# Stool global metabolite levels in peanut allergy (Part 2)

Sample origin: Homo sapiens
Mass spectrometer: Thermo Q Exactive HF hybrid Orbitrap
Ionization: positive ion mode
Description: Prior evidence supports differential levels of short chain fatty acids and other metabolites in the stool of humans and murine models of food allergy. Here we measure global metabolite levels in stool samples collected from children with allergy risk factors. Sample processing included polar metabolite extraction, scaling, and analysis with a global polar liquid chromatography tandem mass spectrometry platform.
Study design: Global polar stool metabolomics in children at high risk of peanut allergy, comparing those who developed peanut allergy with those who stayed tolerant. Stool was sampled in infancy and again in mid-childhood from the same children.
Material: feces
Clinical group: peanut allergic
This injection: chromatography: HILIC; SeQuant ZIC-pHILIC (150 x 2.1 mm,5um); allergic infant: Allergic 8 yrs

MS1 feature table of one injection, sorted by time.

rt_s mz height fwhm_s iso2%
421 193.0973 3.6e5 7 -
421 121.7788 2.9e5 12 -
421 96.2207 2.5e5 7 -
421 188.0611 1.8e5 28 -
421 86.3571 1.7e5 22 -
421 159.0582 1.6e5 9 -
421 140.8353 1.5e5 25 -
421 77.8513 1.3e5 14 -
421 292.1280 1.2e5 14 -
421 229.1548 1.2e5 31 -
421 70.6935 1.1e5 9 -
422 266.1588 7.3e5 18 -
422 202.1075 6.6e5 14 -
422 129.1046 6.4e5 12 -
422 141.0865 4.9e5 18 -
422 205.1182 4.8e5 18 -
422 286.1428 4.2e5 15 -
422 410.2185 3.8e5 17 -
422 346.1481 3.2e5 11 -
422 107.8687 2.8e5 20 -
422 120.1053 1.6e5 10 -
422 107.8696 1.6e5 12 -
422 77.9360 1.5e5 23 -
422 121.7734 1.5e5 15 -
422 354.2839 1.4e5 27 -
422 116.0902 1.2e5 7 -
422 70.6896 1.2e5 21 -
423 274.1270 5.4e5 25 -
423 238.1072 4.5e5 9 -
423 165.5786 4.4e5 15 -
423 166.5958 4.0e5 11 -
423 331.1645 3.5e5 12 -
423 250.1082 3.3e5 18 -
423 547.2784 3.3e5 17 -
423 208.1165 1.8e5 9 -
423 107.8742 1.8e5 9 -
423 233.1125 1.6e5 12 -
423 263.1102 1.5e5 26 -
423 107.8757 1.3e5 14 -
423 216.1346 1.1e5 11 -
425 131.0493 7.0e5 11 -
425 404.1896 6.9e5 19 -
425 175.1101 5.4e5 14 -
425 166.0092 3.9e5 15 -
425 133.0317 3.6e5 7 -
425 190.0864 3.4e5 14 -
425 238.1628 2.8e5 17 -
425 235.1076 1.3e5 8 -
425 316.1200 1.3e5 9 -
427 227.1030 5.8e5 13 -
427 118.0654 5.8e5 11 -
427 129.1050 5.3e5 11 -
427 201.1233 5.2e5 26 -
427 207.1117 4.7e5 22 -
427 236.1119 4.6e5 22 -
427 331.1582 4.2e5 8 -
427 114.0663 4.2e5 11 -
427 231.1335 3.7e5 18 -
427 451.2058 3.5e5 14 -
427 137.0458 3.4e5 14 -
427 253.1171 3.3e5 32 -
427 116.0707 3.2e5 15 -
427 107.0496 3.2e5 16 -
427 339.1533 3.1e5 14 -
427 251.1021 2.8e5 15 -
427 157.0971 2.7e5 10 -
428 268.1165 6.5e5 23 -
428 101.0601 5.8e5 24 -
428 262.1634 5.7e5 28 -
428 332.1173 5.6e5 10 -
428 332.1143 5.5e5 14 -
428 308.1091 5.5e5 21 -
428 274.1291 5.0e5 18 -
428 410.2146 4.3e5 15 -
428 255.1334 3.8e5 15 -
428 382.1983 3.5e5 18 -
428 163.1329 3.0e5 36 -
428 214.1074 2.9e5 14 -
428 232.1541 2.7e5 13 -
428 158.1178 2.4e5 8 -
428 661.3185 2.3e5 32 -
428 331.1663 2.3e5 14 -
428 344.1467 2.3e5 8 -
428 248.1123 2.2e5 6 -
428 165.6183 2.1e5 8 -
428 317.1716 2.1e5 14 -
428 267.1193 2.1e5 20 -
428 177.0661 2.0e5 11 -
428 332.1691 1.5e5 11 -
430 213.1237 6.8e5 13 -
430 133.0320 5.7e5 13 -
430 158.0925 4.1e5 13 -
430 216.0858 3.3e5 30 -
430 267.1325 2.7e5 22 -
430 171.1494 2.7e5 15 -
430 156.0653 2.5e5 17 -
430 260.1118 2.0e5 17 -
430 251.1035 2.0e5 11 -
430 237.0857 1.8e5 24 -
430 256.0811 1.6e5 18 -
430 182.0576 1.3e5 13 -
432 240.1217 3.4e5 18 -
432 250.1061 2.8e5 14 -
432 180.0656 2.2e5 22 -
432 283.1273 1.8e5 13 -
432 227.1273 1.7e5 31 -
432 317.1694 1.5e5 13 -
432 222.1117 1.4e5 13 -
432 180.1596 1.3e5 25 -
433 287.1221 7.1e5 16 -
433 262.1657 5.6e5 18 -
433 114.0553 5.1e5 19 -
433 144.9822 4.3e5 23 -
433 201.1237 3.6e5 15 -
433 189.0190 3.5e5 17 -
433 238.1075 3.4e5 11 -
433 200.0919 3.4e5 24 -
433 243.0757 3.1e5 19 -
433 164.0743 3.0e5 5 -
433 159.1129 3.0e5 33 -
433 158.0814 2.6e5 17 -
433 382.1947 2.6e5 39 -
433 302.1038 2.3e5 17 -
433 114.0667 2.3e5 8 -
433 241.1269 2.2e5 34 -
433 661.3246 2.1e5 15 -
433 156.0769 1.7e5 20 -
433 239.1017 1.7e5 20 -
433 231.0968 1.5e5 11 -
433 367.1846 1.5e5 21 -
433 203.0912 1.5e5 20 -
433 148.0603 1.5e5 19 -
433 276.1429 1.4e5 14 -
433 136.0757 1.4e5 8 -
433 329.1692 1.4e5 10 -
433 120.0576 1.4e5 8 -
433 253.1535 1.3e5 17 -
433 294.1533 1.1e5 25 -
435 287.1245 5.3e5 15 -
435 336.1565 5.2e5 18 -
435 236.1134 5.1e5 14 -
435 186.1124 4.9e5 16 -
435 199.0828 4.4e5 22 -
435 138.0188 4.2e5 17 -
435 259.1297 3.7e5 19 -
435 311.1611 2.9e5 25 -
435 199.1074 2.9e5 15 -
435 121.0320 2.7e5 18 -
435 195.0763 2.1e5 10 -
435 232.1550 2.1e5 12 -
435 286.1380 2.1e5 27 -
435 225.1240 1.9e5 20 -
435 215.1213 1.7e5 19 -
435 195.1227 1.6e5 20 -
435 198.1127 1.6e5 9 -
435 81.0341 1.5e5 31 -
435 237.0880 1.4e5 11 -
435 192.0868 1.3e5 17 -
435 249.1599 1.2e5 14 -
435 167.0762 1.1e5 12 -
436 114.0916 4.6e5 43 -
436 199.1082 2.9e5 12 -
436 169.0607 2.8e5 15 -
436 214.1075 2.5e5 18 -
436 200.1280 1.7e5 22 -
436 327.1893 1.6e5 14 -
436 278.1591 1.5e5 23 -
436 305.1846 1.2e5 15 -
436 453.2686 1.1e5 9 -
438 178.0710 4.5e5 15 -
438 100.0762 3.2e5 12 -
438 302.1067 2.4e5 9 -
438 314.1409 2.3e5 28 -
438 246.1160 2.3e5 19 -
438 186.0953 1.6e5 10 -
438 242.1135 1.5e5 17 -
438 103.0394 1.4e5 12 -
438 273.1072 1.2e5 19 -
439 240.1239 3.5e5 28 -
439 189.0196 2.5e5 9 -
439 182.0451 2.4e5 12 -
439 335.1220 2.0e5 12 -
439 278.1098 1.6e5 25 -
439 282.1328 1.2e5 38 -
439 214.0907 1.2e5 24 -
439 177.0949 1.2e5 7 -
439 194.0830 1.2e5 12 -
439 224.1124 1.2e5 17 -
440 196.0970 5.2e5 18 -
440 336.1540 4.6e5 27 -
440 216.0871 4.1e5 19 -
440 172.0971 4.0e5 15 -
440 170.0813 3.7e5 17 -
440 188.1281 3.5e5 20 -
440 159.0087 3.2e5 14 -
440 316.1485 3.1e5 21 -
440 157.0609 2.6e5 20 -
440 243.0770 2.3e5 17 -
440 142.0500 2.3e5 15 -
440 314.1436 2.1e5 12 -
440 216.1229 2.0e5 18 -
440 210.1340 2.0e5 11 -
440 163.0966 1.7e5 14 -
440 285.1454 1.7e5 20 -
440 175.0967 1.7e5 19 -
440 137.0459 1.2e5 8 -
440 190.0978 1.2e5 10 -
440 254.1228 1.2e5 22 -
442 217.1188 5.2e5 17 -
442 218.1020 4.5e5 41 -
442 104.0711 4.3e5 23 -
442 186.1127 2.8e5 9 -
442 196.0605 2.4e5 20 -
442 210.1328 2.3e5 22 -
442 295.1384 2.2e5 15 -
442 156.0657 2.0e5 17 -
442 139.0979 1.6e5 11 -
442 174.0223 1.6e5 11 -
442 212.1110 1.5e5 12 -
442 189.0871 1.4e5 9 -
442 139.0757 1.4e5 11 -
442 254.1020 1.3e5 14 -
442 145.0860 1.2e5 9 -
442 215.1391 1.2e5 12 -
442 344.1433 1.1e5 19 -
444 198.0760 3.9e5 25 -
444 194.0812 2.9e5 17 -
444 316.1514 2.9e5 20 -
444 138.0262 2.5e5 15 -
444 73.0291 2.2e5 12 -
444 244.1298 1.3e5 25 -
444 239.1395 1.3e5 11 -
444 278.1599 1.2e5 19 -
445 217.1549 7.1e5 10 -
445 391.1837 4.6e5 22 -
445 298.1292 4.4e5 12 -
445 337.1401 4.0e5 16 -
445 298.1329 3.8e5 12 -
445 311.1581 3.2e5 32 -
445 282.1177 3.2e5 15 -
445 246.1456 3.1e5 21 -
445 228.1223 3.0e5 30 -
445 267.1348 2.7e5 18 -
445 183.1129 2.6e5 15 -
445 257.1137 2.3e5 16 -
445 278.1121 2.1e5 16 -
445 116.0711 1.7e5 22 -
445 305.1866 1.6e5 16 -
445 154.0535 1.6e5 15 -
445 330.2003 1.6e5 17 -
445 185.1286 1.6e5 11 -
445 289.1381 1.4e5 15 -
445 90.0919 1.4e5 20 -
445 265.1192 1.4e5 16 -
445 212.0372 1.3e5 10 -
445 482.2618 1.2e5 14 -
445 316.1160 1.2e5 16 -
445 326.1429 1.1e5 14 -
445 381.2033 1.1e5 9 -
447 188.0917 7.1e5 35 -
447 188.1029 4.7e5 16 -
447 337.1372 4.4e5 28 -
447 246.1322 4.3e5 25 -
447 253.1189 3.5e5 22 -
447 139.0180 3.5e5 26 -
447 257.1333 2.6e5 17 -
447 126.0552 2.4e5 18 -
447 171.1493 1.7e5 18 -
447 307.1850 1.7e5 9 -
447 184.0608 1.6e5 25 -
447 325.1370 1.5e5 14 -
447 156.1021 1.4e5 22 -
447 309.1441 1.3e5 27 -
447 271.1643 1.2e5 27 -
447 121.7813 1.2e5 13 -
447 192.0768 1.1e5 17 -
449 242.1568 6.6e5 17 -
449 246.1343 4.6e5 17 -
449 208.1326 4.2e5 11 -
449 391.1876 4.0e5 27 -
449 228.1237 3.8e5 25 -
449 118.0499 3.6e5 16 -
449 223.0703 3.1e5 13 -
449 173.0509 2.7e5 8 -
449 282.1205 2.7e5 16 -
449 280.1189 2.7e5 18 -
449 351.2138 2.2e5 6 -
449 258.1346 2.1e5 22 -
449 377.2274 2.0e5 8 -
449 299.1584 1.9e5 30 -
449 325.1853 1.7e5 22 -
449 130.0866 1.6e5 11 -
449 326.1342 1.4e5 18 -
449 137.0708 1.3e5 9 -
449 323.1591 1.3e5 21 -
449 224.0924 1.2e5 11 -
449 172.0605 1.1e5 20 -
450 229.1170 7.0e5 19 -
450 425.2267 5.9e5 10 -
450 269.1231 3.3e5 9 -
450 280.1163 3.3e5 24 -
450 118.0504 3.0e5 15 -
450 100.0761 2.4e5 15 -
450 281.1476 1.8e5 12 -
450 513.2906 1.7e5 14 -
450 279.1439 1.6e5 15 -
450 208.1179 1.6e5 22 -
450 468.2341 1.5e5 6 -
450 335.1601 1.4e5 41 -
451 217.0977 4.6e5 16 -
451 197.0924 3.4e5 24 -
451 213.0874 2.7e5 20 -
451 242.1005 2.5e5 35 -
451 264.1432 2.4e5 22 -
451 213.0988 1.9e5 24 -
451 263.1947 1.8e5 10 -
451 186.0415 1.3e5 14 -
453 229.1190 6.8e5 24 -
453 296.1684 6.1e5 16 -
453 180.1018 5.9e5 19 -
453 132.0829 4.8e5 15 -
453 213.0863 4.7e5 21 -
453 217.0960 4.1e5 14 -
453 246.1436 3.6e5 31 -
453 370.2046 3.2e5 14 -
453 228.0851 2.8e5 8 -
453 277.1766 2.7e5 18 -
453 223.0719 2.3e5 11 -
453 194.0818 2.2e5 7 -
453 458.2254 2.2e5 11 -
453 186.1331 1.8e5 10 -
453 243.0966 1.8e5 8 -
453 131.8933 1.7e5 44 -
453 263.1977 1.7e5 13 -
455 391.2453 6.2e5 18 -
455 138.0549 5.6e5 20 -
455 92.1107 5.3e5 16 -
455 132.0857 4.3e5 15 -
455 376.2302 4.1e5 13 -
455 138.1157 3.9e5 13 -
455 169.0690 2.8e5 13 -
455 370.2086 2.6e5 19 -
455 372.1740 2.5e5 10 -
455 264.1451 2.5e5 16 -
455 132.1611 2.4e5 16 -
455 233.1493 2.2e5 8 -
455 292.1393 2.1e5 14 -
455 265.1171 2.0e5 26 -
455 281.1504 2.0e5 24 -
455 317.1031 2.0e5 8 -
455 111.0445 1.5e5 20 -
455 299.1615 1.3e5 15 -
457 169.0969 6.5e5 18 -
457 391.2415 5.9e5 18 -
457 254.1141 5.7e5 21 -
457 132.1195 5.4e5 16 -
457 306.1429 4.2e5 18 -
457 86.1114 3.5e5 16 -
457 277.1739 3.3e5 13 -
457 376.2345 2.8e5 18 -
457 145.1053 2.7e5 12 -
457 372.1778 2.2e5 10 -
457 609.2106 2.2e5 10 -
457 212.0379 2.1e5 10 -
457 300.3370 2.1e5 15 -
457 268.1282 2.0e5 6 -
458 296.1713 6.7e5 19 -
458 128.0705 6.3e5 23 -
458 208.1334 4.3e5 16 -
458 133.1329 3.2e5 14 -
458 279.1337 2.1e5 10 -
458 248.1128 1.9e5 15 -
458 107.8705 1.8e5 13 -
458 86.3569 1.4e5 25 -
460 162.1126 6.9e5 26 -
460 132.0475 6.6e5 13 -
460 132.4624 4.5e5 43 -
460 132.4352 3.9e5 13 -
460 354.2846 2.3e5 49 -
460 75.0319 1.6e5 13 -
461 254.1121 5.2e5 24 -
461 302.1943 5.0e5 15 -
461 131.7700 4.1e5 21 -
461 261.1431 4.1e5 18 -
461 200.0916 3.6e5 11 -
461 306.1457 3.2e5 27 -
461 201.0864 3.0e5 10 -
461 300.3445 2.8e5 13 -
461 378.2479 2.2e5 13 -
463 267.0971 3.3e5 13 -
463 254.1009 3.1e5 17 -
463 199.0827 3.0e5 11 -
463 277.1095 2.9e5 15 -
463 285.1071 2.9e5 13 -
463 267.1690 2.6e5 20 -
463 289.1186 2.5e5 6 -
463 303.1543 2.3e5 21 -
463 367.1857 2.2e5 6 -
463 269.1492 2.1e5 10 -
463 107.8667 1.9e5 5 -
